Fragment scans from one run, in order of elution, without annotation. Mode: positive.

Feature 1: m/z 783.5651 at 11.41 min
279.1526;401 301.1410;697 391.2821;9062 392.2843;2472 393.2943;1142 413.2668;10000 414.2683;3691 415.2711;726 779.5743;321

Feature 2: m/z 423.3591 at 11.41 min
121.0993;1763 133.1020;2791 147.1165;2083 149.1333;2483 175.1451;1815 219.1720;1896 327.2673;6851 328.2705;2751 339.2655;2617 423.3591;10000

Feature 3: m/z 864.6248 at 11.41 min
360.2122;724 362.2296;584 365.1918;689 413.2640;952 472.3406;1804 473.3438;670 474.3548;10000 475.3565;3284 477.3182;7998 478.3235;1995

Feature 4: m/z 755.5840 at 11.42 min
133.0827;566 177.1118;458 184.0727;458 279.1537;803 341.3476;550 367.1537;463 391.2815;10000 392.2852;1870 449.2553;453 755.5810;1266

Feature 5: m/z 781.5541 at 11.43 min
279.1570;316 301.1407;690 391.2827;8770 392.2855;1879 393.2899;357 413.2673;10000 414.2701;2484 415.2720;343 777.5693;399 778.5739;511

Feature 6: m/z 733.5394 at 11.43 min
184.0738;83 246.1517;86 253.0694;82 277.1527;74 292.1530;83 383.2243;84 729.5895;131 730.5980;94 731.4938;212 733.5442;10000

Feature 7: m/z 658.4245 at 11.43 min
228.1376;1037 246.1482;1404 274.1451;883 292.1559;1313 426.2618;854 486.2827;854 546.3022;632 598.4070;948 599.4196;518 658.4290;10000

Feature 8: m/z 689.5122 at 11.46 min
133.0929;65 188.1097;65 308.2993;76 411.4003;68 524.6013;70 546.1456;69 686.4547;118 686.5102;66 687.4668;236 689.5179;10000

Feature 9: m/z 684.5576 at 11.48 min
477.3165;1553 478.3195;959 667.5350;2954 668.5409;1279 669.5255;865 681.3120;875 681.5080;1421 682.4257;1373 682.5244;1091 684.5618;10000

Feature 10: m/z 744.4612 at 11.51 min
300.1576;2786 318.1708;1686 336.1805;1465 379.2223;2385 492.3419;1650 513.3158;1221 684.4421;1608 685.4695;2450 686.4800;1893 744.4622;10000

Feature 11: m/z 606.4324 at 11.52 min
190.1235;1582 217.1213;1797 235.1306;2032 258.1498;2362 276.1584;4475 277.1620;1783 322.1647;1979 336.1816;1958 603.4708;1312 606.4371;10000

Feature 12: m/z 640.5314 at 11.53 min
133.0864;2433 292.1514;1743 477.3184;8843 478.3210;2222 579.2870;1661 623.5112;3696 624.5096;2842 637.3037;4048 638.2992;1895 640.5376;10000

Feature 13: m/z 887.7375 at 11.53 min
202.1208;2319 220.1351;1616 248.1286;6704 249.1319;1211 266.1389;10000 267.1407;2107 378.2646;4224 379.2662;974 490.3882;2032 491.3890;707

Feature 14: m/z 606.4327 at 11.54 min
217.1219;2095 235.1321;830 258.1502;1802 276.1599;3621 277.1608;964 322.1662;1071 336.1796;1746 434.2896;1038 603.4691;1134 606.4349;10000

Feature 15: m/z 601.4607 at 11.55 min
189.1279;118 217.1236;129 230.1570;135 258.1469;120 276.1573;174 336.1760;152 364.1707;128 448.3168;152 599.4108;904 601.4639;10000

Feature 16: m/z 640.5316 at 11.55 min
190.1220;1674 365.1893;1843 371.2287;1765 477.3209;2522 578.2812;1608 579.2902;2000 623.5049;5830 637.2994;3843 638.2975;2510 640.5359;10000

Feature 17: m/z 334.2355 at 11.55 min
128.1072;4180 135.1168;3621 142.1207;3059 149.1355;4292 170.1562;3582 177.1637;3284 219.2052;3359 303.3028;6416 321.3166;10000 332.3305;5151

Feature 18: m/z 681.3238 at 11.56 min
339.3430;1050 493.2574;1109 494.2611;1055 521.2950;1270 565.2770;1552 593.3064;1674 594.3173;3921 595.3245;1444 678.4708;647 681.3257;10000

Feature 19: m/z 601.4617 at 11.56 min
161.1310;80 189.1246;120 190.1255;124 217.1232;138 258.1488;121 276.1563;92 294.1637;81 434.2954;101 599.4145;363 601.4650;10000

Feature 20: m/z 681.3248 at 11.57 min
493.2589;2505 494.2740;1097 575.2631;1097 580.3027;878 593.3070;1090 594.3188;2549 595.3223;2307 679.3085;1104 679.4460;1763 681.3275;10000

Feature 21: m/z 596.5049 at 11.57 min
133.0856;2585 139.1076;1858 177.1131;1532 311.3069;1609 341.3375;2050 536.4003;1648 579.4801;8716 580.4869;4924 594.4109;1973 596.5089;10000

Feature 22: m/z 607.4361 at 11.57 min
190.1215;2404 217.1217;7049 235.1334;3942 258.1465;3776 276.1571;8795 322.1608;5019 336.1804;3901 434.2867;3971 605.4506;2419 607.4410;10000

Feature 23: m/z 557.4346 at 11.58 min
149.0592;327 193.1992;208 223.0585;212 241.0687;391 280.0783;254 297.1336;245 427.2659;208 555.3832;395 555.4498;210 557.4376;10000

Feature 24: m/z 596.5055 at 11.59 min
105.0692;1326 210.0654;1201 235.0902;1201 341.3448;1997 385.3676;1528 579.4809;7583 580.4926;1498 593.3987;1700 594.4193;1404 596.5126;10000

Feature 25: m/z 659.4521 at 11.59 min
223.1455;789 246.1467;801 247.1303;808 269.1469;697 274.1429;1197 334.1346;978 381.1329;697 417.2745;867 599.4365;882 659.4569;10000

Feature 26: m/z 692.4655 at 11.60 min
200.0941;1054 308.2871;898 367.1375;956 390.2569;1310 580.3367;1104 632.4413;1475 689.5119;1952 690.3666;1021 690.5219;1038 692.4727;10000

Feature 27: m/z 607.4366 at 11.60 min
217.1216;4355 235.1336;3285 258.1476;3385 276.1575;10000 322.1632;2706 336.1808;3170 434.2879;3511 604.4680;2051 605.4393;4291 607.4380;8643

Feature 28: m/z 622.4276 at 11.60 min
176.1485;1357 278.1390;4700 279.1455;1387 294.1709;1299 406.3008;1372 510.3017;1445 619.4219;2234 620.4183;1985 620.4593;1562 622.4293;10000

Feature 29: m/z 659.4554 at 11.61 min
223.1455;1071 247.1325;1046 269.1481;1251 274.1434;2178 333.1428;1394 334.1296;1259 417.2726;1351 547.3373;1310 599.4406;1138 659.4588;10000

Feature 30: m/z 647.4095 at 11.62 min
235.1325;1503 236.1372;720 245.1195;703 263.1272;1183 281.1382;1284 475.2659;880 587.3944;795 588.3936;690 645.4892;1831 647.4133;10000

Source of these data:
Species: Cyanobacteria
Acquired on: maXis
Preparation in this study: Crude extracts of field-collected cyanobacteria analysed by LC-MS/MS on a Bruker maXis instrument.
Method: maXis LC-MS/MS
Material: field-collected marine cyanobacteria crude extract
Dataset: Marine Cyanobacteria of Panamanian and Red Sea Origin
Repository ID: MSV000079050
